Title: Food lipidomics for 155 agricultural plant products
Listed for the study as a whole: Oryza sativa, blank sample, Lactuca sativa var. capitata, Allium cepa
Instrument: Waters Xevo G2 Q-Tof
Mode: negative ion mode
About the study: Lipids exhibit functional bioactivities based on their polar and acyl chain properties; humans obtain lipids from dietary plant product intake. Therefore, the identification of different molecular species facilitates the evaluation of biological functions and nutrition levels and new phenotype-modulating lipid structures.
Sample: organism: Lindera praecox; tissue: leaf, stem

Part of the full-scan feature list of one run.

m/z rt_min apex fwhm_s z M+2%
690.439 2.87 2.6e2 2 - -
419.316 2.87 7.4e2 6 1 -
107.026 2.87 1.9e2 2 - -
961.563 2.87 1.9e2 2 - -
130.043 2.87 2.0e2 1 - -
613.438 2.87 1.7e2 3 - -
144.884 2.88 3.5e2 2 - -
929.551 2.88 2.6e2 2 - -
838.531 2.88 7.7e2 2 - -
594.230 2.88 3.6e2 1 - -
469.388 2.88 2.8e2 2 - -
384.159 2.88 1.6e2 2 - -
221.842 2.89 6.7e2 5 - -
356.162 2.89 4.2e2 3 - -
591.464 2.89 3.6e2 2 - -
567.300 2.89 3.0e2 3 - -
628.219 2.89 2.0e2 2 - -
529.424 2.89 7.8e2 3 - -
840.532 2.89 5.4e2 4 - -
671.466 2.89 3.6e2 2 - -
420.313 2.89 3.4e2 2 - -
851.501 2.89 2.0e2 2 - -
760.251 2.89 1.5e2 3 - -
552.354 2.90 4.4e2 1 - -
301.147 2.90 2.2e2 2 - -
134.037 2.90 1.6e2 2 - -
219.846 2.90 6.0e2 2 - -
856.529 2.90 5.8e2 3 1 -
273.150 2.90 3.4e2 3 - -
570.426 2.90 3.1e2 3 - -
835.527 2.91 3.6e2 2 - -
357.164 2.91 2.4e2 2 - -
672.471 2.91 3.2e2 2 - -
422.362 2.91 3.0e2 1 - -
159.978 2.91 2.7e2 3 - -
571.440 2.91 2.6e2 1 - -
320.710 2.91 2.0e2 2 - -
180.841 2.92 8.0e2 14 - -
136.052 2.92 1.8e2 2 - -
337.278 2.92 2.8e2 2 - -
144.924 2.92 1.3e2 2 - -
195.812 2.93 7.2e2 2 - -
197.807 2.93 6.4e2 5 - -
219.843 2.93 4.3e2 1 - -
831.481 2.93 3.7e2 2 - -
144.880 2.93 3.0e2 2 - -
461.355 2.93 1.6e2 6 - -
705.413 2.94 3.9e2 3 - -
107.027 2.94 3.5e2 1 - -
728.444 2.94 2.4e2 1 - -
887.472 2.94 2.4e2 2 1 -
137.009 2.94 1.5e2 2 - -
827.495 2.94 3.4e2 3 - -
142.886 2.94 2.0e2 3 - -
130.042 2.94 1.5e2 2 - -
671.467 2.95 4.0e2 2 - -
843.500 2.95 3.2e2 3 - -
965.482 2.95 1.6e2 3 - -
805.512 2.95 5.5e2 3 1 -
555.442 2.95 6.5e2 2 - -
320.717 2.95 3.0e2 4 - -
322.711 2.95 2.9e2 3 - -
849.513 2.95 1.5e2 3 - -
833.506 2.96 7.8e2 9 - -
851.519 2.96 7.8e2 4 - -
483.371 2.96 4.6e2 2 - -
257.824 2.96 3.8e2 2 - -
828.488 2.96 3.8e2 3 - -
299.205 2.96 2.3e2 3 - -
359.370 2.96 5.6e2 2 - -
868.503 2.96 4.9e2 2 - -
628.197 2.96 4.4e2 3 - -
841.476 2.96 3.8e2 2 - -
273.150 2.96 3.4e2 3 - -
842.491 2.96 2.1e2 3 - -
853.508 2.97 6.7e2 5 - -
639.465 2.97 4.7e2 2 - -
556.441 2.97 3.5e2 3 - -
199.802 2.97 2.4e2 2 - -
850.494 2.97 5.0e2 4 - -
834.495 2.97 3.9e2 2 - -
466.300 2.97 3.6e2 2 - -
838.513 2.97 3.0e2 2 - -
788.495 2.97 2.9e2 3 - -
160.842 2.97 1.6e2 6 - -
197.808 2.98 7.0e2 3 - -
525.420 2.98 6.2e2 3 - -
565.284 2.98 3.5e2 2 - -
947.491 2.98 2.8e2 1 - -
824.477 2.98 2.7e2 2 - -
144.882 2.98 2.4e2 2 - -
827.487 2.98 4.7e2 3 - -
627.218 2.98 1.5e2 2 - -
853.520 2.99 6.8e2 2 - -
617.520 2.99 3.1e2 3 - -
834.509 3.00 6.1e2 2 - -
369.337 3.00 4.0e2 2 - -
148.051 3.00 1.6e2 1 - -
373.239 3.00 1.4e2 2 - -
569.418 3.00 1.4e2 3 - -
